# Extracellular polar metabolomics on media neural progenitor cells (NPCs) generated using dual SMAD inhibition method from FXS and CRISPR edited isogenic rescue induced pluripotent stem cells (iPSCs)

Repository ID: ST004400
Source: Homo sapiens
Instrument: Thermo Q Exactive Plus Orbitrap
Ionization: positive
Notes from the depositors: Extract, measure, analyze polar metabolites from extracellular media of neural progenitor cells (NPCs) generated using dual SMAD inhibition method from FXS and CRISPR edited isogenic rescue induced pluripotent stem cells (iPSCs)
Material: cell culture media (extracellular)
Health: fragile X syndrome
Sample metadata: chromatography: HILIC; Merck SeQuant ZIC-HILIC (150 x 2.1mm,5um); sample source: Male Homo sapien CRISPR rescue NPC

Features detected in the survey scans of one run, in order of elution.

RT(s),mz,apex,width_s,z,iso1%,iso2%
370,228.123,1.0e5,53,-,-,-
370,145.069,9.6e4,13,-,-,-
370,152.082,8.7e4,14,-,-,-
371,225.123,2.6e5,71,-,-,-
371,126.074,2.0e5,98,-,-,-
371,122.060,1.6e5,38,-,-,-
371,236.149,1.2e5,11,-,-,-
371,257.149,1.0e5,20,-,-,-
371,210.095,9.9e4,16,-,-,-
371,112.112,8.2e4,19,-,-,-
373,143.081,5.2e5,152,-,-,-
373,150.077,4.4e5,118,-,-,-
373,200.092,3.9e5,195,-,-,-
373,129.139,1.9e5,48,-,-,-
373,189.102,1.5e5,85,-,-,-
373,152.107,1.3e5,30,-,-,-
373,141.051,1.3e5,41,-,-,-
373,251.139,1.3e5,13,-,-,-
373,122.096,1.2e5,13,-,-,-
373,231.112,1.2e5,44,-,-,-
373,193.118,1.1e5,9,-,-,-
373,128.082,8.1e4,10,-,-,-
374,128.954,1.4e5,13,-,-,-
376,92.037,3.5e5,149,-,-,-
376,268.092,3.4e5,44,-,-,-
376,166.107,3.2e5,11,-,-,-
376,254.102,1.6e5,73,-,-,-
376,136.021,1.2e5,24,-,-,-
376,268.123,1.1e5,20,-,-,-
376,261.144,8.2e4,7,-,-,-
377,98.072,3.1e5,51,-,-,-
377,149.107,2.5e5,31,-,-,-
377,163.123,1.8e5,33,-,-,-
377,261.030,1.6e5,61,-,-,-
377,108.081,1.4e5,50,-,-,-
377,143.154,1.4e5,92,-,-,-
377,234.123,9.6e4,14,-,-,-
379,237.123,1.7e5,72,-,-,-
379,136.056,1.7e5,16,-,-,-
379,232.154,1.1e5,13,-,-,-
379,203.102,1.1e5,47,-,-,-
379,158.117,9.4e4,19,-,-,-
379,252.191,6.3e4,9,-,-,-
380,141.066,3.1e5,50,-,-,-
380,118.082,2.8e5,14,-,-,-
380,89.108,2.8e5,43,-,-,-
380,133.097,2.2e5,132,-,-,-
380,174.038,1.8e5,16,-,-,-
380,99.056,1.7e5,55,-,-,-
380,178.097,1.1e5,10,-,-,-
380,180.087,9.9e4,23,-,-,-
380,235.074,9.8e4,24,-,-,-
380,137.082,9.7e4,16,-,-,-
380,97.029,9.4e4,10,-,-,-
380,174.076,9.1e4,20,-,-,-
381,137.071,2.9e5,13,-,-,-
381,180.113,1.7e5,70,-,-,-
381,126.066,1.1e5,47,-,-,-
381,245.149,1.0e5,19,-,-,-
381,196.116,9.4e4,11,-,-,-
383,127.050,4.3e5,14,-,-,-
383,190.144,2.9e5,17,-,-,-
383,221.092,2.7e5,44,-,-,-
383,130.106,1.9e5,37,-,-,-
383,155.154,1.5e5,36,-,-,-
383,250.118,1.5e5,91,-,-,-
383,119.060,1.4e5,115,-,-,-
383,333.168,1.0e5,14,-,-,-
383,268.186,1.0e5,6,-,-,-
384,190.107,4.4e5,143,-,-,-
384,144.113,3.7e5,78,-,-,-
384,432.092,2.8e5,17,-,-,-
384,198.123,2.7e5,28,-,-,-
384,170.092,1.9e5,18,-,-,-
384,259.128,1.1e5,30,-,-,-
384,202.097,8.7e4,13,-,-,-
386,194.084,5.2e5,64,-,-,-
386,162.050,4.5e5,16,-,-,-
386,298.161,2.4e5,13,-,-,-
386,73.078,1.7e5,10,-,-,-
386,241.154,1.7e5,70,-,-,-
386,320.143,1.4e5,11,-,-,-
386,428.275,1.3e5,31,-,-,-
386,178.107,1.2e5,18,-,-,-
386,184.108,1.2e5,43,-,-,-
386,356.001,1.2e5,11,-,-,-
386,221.074,8.2e4,11,-,-,-
387,158.129,3.8e5,47,-,-,-
387,198.080,3.7e5,43,-,-,-
387,374.213,1.4e5,10,-,-,-
389,119.083,3.4e5,16,-,-,-
389,354.078,2.5e5,14,-,-,-
389,222.116,1.8e5,16,-,-,-
389,196.064,1.6e5,11,-,-,-
389,271.128,1.2e5,17,-,-,-
389,156.149,1.1e5,21,-,-,-
389,160.061,1.0e5,16,-,-,-
389,181.133,1.0e5,23,-,-,-
390,113.071,5.1e5,74,-,-,-
390,226.107,4.3e5,17,-,-,-
